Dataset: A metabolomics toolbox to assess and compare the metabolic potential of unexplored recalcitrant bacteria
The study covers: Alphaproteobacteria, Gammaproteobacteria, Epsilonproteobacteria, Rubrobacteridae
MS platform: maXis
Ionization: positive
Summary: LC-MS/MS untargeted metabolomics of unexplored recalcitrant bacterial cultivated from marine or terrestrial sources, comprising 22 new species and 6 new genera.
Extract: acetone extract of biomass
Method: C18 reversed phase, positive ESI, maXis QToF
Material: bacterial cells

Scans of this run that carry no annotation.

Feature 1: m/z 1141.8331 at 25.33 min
577.3199	1
815.5521	1
859.5767	7
860.5801	4
861.5848	1
931.5994	1
932.6027	1
945.6149	1
1141.8329	100

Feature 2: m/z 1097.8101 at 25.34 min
815.5515	6
816.5534	3
817.5545	1
887.5710	1
888.5740	1
901.5868	1
902.5928	1
1097.8075	100

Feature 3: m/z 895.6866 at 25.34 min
309.2790	2
895.6863	100

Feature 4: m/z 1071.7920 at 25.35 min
309.2817	1
789.5317	2
790.5366	1
815.5499	2
816.5558	1
1069.7499	3
1071.7910	100

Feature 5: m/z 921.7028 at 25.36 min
639.4443	1
921.7013	100

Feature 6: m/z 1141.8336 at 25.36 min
577.3204	1
815.5502	1
859.5774	9
860.5817	5
861.5830	1
931.5987	2
932.5973	1
945.6149	1
946.6172	1
1141.8335	100

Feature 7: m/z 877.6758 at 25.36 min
877.5878	1
877.6752	100

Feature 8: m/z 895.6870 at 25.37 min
309.2811	1
893.6495	1
895.6863	100

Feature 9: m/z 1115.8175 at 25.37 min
309.2810	2
833.5607	3
834.5654	2
859.5784	3
860.5844	2
905.5815	1
1113.7786	2
1115.8179	100

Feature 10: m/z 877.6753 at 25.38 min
877.6735	100

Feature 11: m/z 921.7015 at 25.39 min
639.4418	1
921.7003	100

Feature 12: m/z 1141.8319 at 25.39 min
577.3184	1
815.5504	1
859.5764	9
860.5790	4
861.5842	1
931.5956	2
932.6022	1
945.6138	1
1141.8309	100

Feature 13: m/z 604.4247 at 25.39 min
309.2795	1
604.4243	100

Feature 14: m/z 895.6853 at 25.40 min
309.2778	1
893.6484	1
895.6862	100

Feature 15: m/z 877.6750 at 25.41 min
877.6753	100

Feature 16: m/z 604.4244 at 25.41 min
309.2796	1
310.2830	1
604.4247	100

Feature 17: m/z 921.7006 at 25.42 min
639.4445	1
921.7009	100

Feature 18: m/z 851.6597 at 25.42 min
851.6596	100

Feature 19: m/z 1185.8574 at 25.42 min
859.5768	1
903.6016	9
904.6070	5
905.6097	2
975.6221	1
1185.8574	100

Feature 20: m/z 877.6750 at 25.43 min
877.6746	100

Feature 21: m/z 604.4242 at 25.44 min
309.2811	2
604.4247	100

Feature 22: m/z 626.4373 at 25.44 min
309.2794	1
591.4147	1
626.4376	100

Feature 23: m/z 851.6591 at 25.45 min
851.6586	100

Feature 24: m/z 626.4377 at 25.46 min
309.2797	2
626.4368	100

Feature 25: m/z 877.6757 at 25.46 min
877.6749	100

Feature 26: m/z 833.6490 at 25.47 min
833.5598	1
833.6478	100

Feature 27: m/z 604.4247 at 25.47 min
283.2638	1
309.2801	2
604.4239	100

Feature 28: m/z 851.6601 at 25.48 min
851.6586	100

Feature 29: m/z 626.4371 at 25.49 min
309.2797	2
626.4382	100

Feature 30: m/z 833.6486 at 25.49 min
833.5596	1
833.6493	100

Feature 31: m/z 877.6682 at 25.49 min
877.6755	100

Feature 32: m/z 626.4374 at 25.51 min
309.2798	3
310.2846	1
626.4369	100

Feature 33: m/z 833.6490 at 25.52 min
833.6487	100

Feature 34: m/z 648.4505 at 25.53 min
309.2802	3
310.2827	1
607.4728	1
613.4305	3
613.9324	3
614.4331	1
648.4511	100

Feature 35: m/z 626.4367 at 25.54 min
309.2796	3
310.2831	1
626.4365	100

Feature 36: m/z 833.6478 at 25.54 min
833.6476	100

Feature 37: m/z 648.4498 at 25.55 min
309.2795	3
310.2820	1
613.4294	2
613.9293	1
614.4312	1
648.4501	100

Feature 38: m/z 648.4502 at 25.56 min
309.2795	4
310.2835	1
613.4275	1
613.9315	1
648.4496	100

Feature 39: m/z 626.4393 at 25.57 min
309.2788	2
310.2838	1
626.4366	100

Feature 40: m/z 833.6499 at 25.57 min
833.5547	1
833.6470	100

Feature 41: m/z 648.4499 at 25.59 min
309.2797	5
310.2823	2
613.4268	1
648.4493	100

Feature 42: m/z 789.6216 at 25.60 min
787.5911	1
789.6212	100

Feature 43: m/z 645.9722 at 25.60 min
67.0541	2
69.0699	4
81.0699	3
83.0853	4
95.0859	3
97.1016	3
109.1011	3
265.2529	7
271.1511	3
309.2791	100
310.2823	21
613.4282	4
613.9291	4

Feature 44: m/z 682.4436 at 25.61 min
613.4286	4
613.9305	2
648.4493	100
648.9509	79
649.4526	33
649.9528	11
650.4567	2

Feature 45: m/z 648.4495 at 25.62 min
309.2797	6
310.2831	2
648.4493	100

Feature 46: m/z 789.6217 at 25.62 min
648.4520	1
789.6210	100

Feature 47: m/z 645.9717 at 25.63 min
67.0542	3
69.0697	4
81.0700	3
83.0852	4
93.0700	2
95.0860	3
97.1015	3
109.1015	2
121.1019	2
135.1170	2
265.2526	6
271.1516	3
309.2792	100
310.2830	20
311.2854	2
613.4282	2
613.9301	2

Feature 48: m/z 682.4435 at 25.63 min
613.4291	3
648.4489	100
648.9509	76
649.4527	34
649.9536	11
650.4554	2

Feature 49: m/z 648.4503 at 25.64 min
309.2797	6
310.2830	2
648.4495	100

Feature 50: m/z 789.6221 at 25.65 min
789.5323	1
789.6226	100

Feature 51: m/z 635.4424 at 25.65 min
283.2638	3
284.2671	1
309.2794	10
310.2833	2
633.4549	1
635.4426	100
